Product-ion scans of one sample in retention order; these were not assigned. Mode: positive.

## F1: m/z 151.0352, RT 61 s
68.9818=100% 66.0185=68% 110.0088=50% 70.9791=21% 69.9829=16% 68.0158=14% 111.0100=9% 67.0188=8% 112.0065=6% 82.0097=3%.

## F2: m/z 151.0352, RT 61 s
68.9819=100% 66.0183=77% 110.0086=54% 69.9814=13% 112.0049=12% 70.9799=12% 68.0161=10% 111.0103=10% 67.0191=9% 82.0148=4%.

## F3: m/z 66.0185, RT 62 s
50.9878=100% 51.9846=94% 60.5108=75% 61.5093=40% 53.0189=18% 49.9982=10% 54.0171=9% 56.0573=8% 59.0711=6% 52.5140=5%.

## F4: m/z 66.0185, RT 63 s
51.9845=100% 60.5113=78% 50.9877=74% 53.0187=21% 61.5085=17% 61.0119=15% 49.9982=10% 54.0176=7% 56.0131=5% 55.0528=4% 53.5207=4%.

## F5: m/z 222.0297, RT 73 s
222.0300=100% 162.9525=4%.

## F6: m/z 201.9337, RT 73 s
201.9339=100% 140.9114=1%.

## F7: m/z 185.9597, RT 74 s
185.9589=100% 124.9386=3% 167.9765=1%.

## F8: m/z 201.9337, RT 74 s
201.9327=100% 140.9108=1%.

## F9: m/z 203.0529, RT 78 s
203.0530=100% 146.9784=2% 135.1545=1%.

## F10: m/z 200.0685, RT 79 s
200.0686=100% 140.9944=16%.

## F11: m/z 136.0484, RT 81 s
136.0480=100% 79.0367=1%.

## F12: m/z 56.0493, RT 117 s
56.0490=100% 55.0290=3%.

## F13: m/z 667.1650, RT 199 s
136.0620=100% 134.0265=81% 385.1309=73% 250.0733=44% 386.1322=13% 137.0645=9% 387.1256=8% 137.0479=7% 88.0197=4% 232.0638=4% 127.0371=4% 135.0277=3% 251.0767=3% 284.1209=3%.

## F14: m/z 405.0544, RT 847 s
405.0545=100% 328.0153=8% 330.0107=5% 329.0139=4% 139.0486=4% 145.1054=3% 250.9760=3% 185.0405=3% 299.0289=3% 296.0424=2% 262.0778=2% 99.0400=2% 219.0055=2% 203.1378=2% 215.1547=2% 109.0597=2% 155.0815=1% 83.0887=1% 152.0658=1% 97.0302=1% 153.0614=1% 229.1030=1% 125.0935=1% 325.2363=1% 298.0311=1% 320.2718=1% 121.1024=1% 111.1164=1% 331.0217=1% 206.0211=1% 294.0498=1% 369.1682=1% 239.1214=1% 293.0420=1%.

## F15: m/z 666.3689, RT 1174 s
621.3113=100% 622.3162=43% 509.1850=25% 565.2531=12% 510.1881=12% 335.1757=11% 223.0567=11% 566.2430=9% 623.3222=9% 215.1439=9% 279.1111=8% 453.1128=8% 272.2154=6% 134.0613=6% 336.1667=6% 163.1467=6% 221.1402=6% 230.0882=6% 95.0886=5% 621.9953=4% 184.0702=4% 83.0887=4% 433.1399=4% 155.1021=4% 346.1199=4% 121.0947=4% 89.0597=4% 106.0751=3% 213.1609=3% 379.0432=3% 133.1012=3%.

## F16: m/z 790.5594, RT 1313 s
790.5618=100% 184.0754=4%.

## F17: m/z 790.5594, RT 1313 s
790.5578=100% 184.0732=4%.

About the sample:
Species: Homo sapiens
Instrument: 6545 Q-TOF LC/MS
Strain: A549
Material: lung cancer cell lysate
Dataset: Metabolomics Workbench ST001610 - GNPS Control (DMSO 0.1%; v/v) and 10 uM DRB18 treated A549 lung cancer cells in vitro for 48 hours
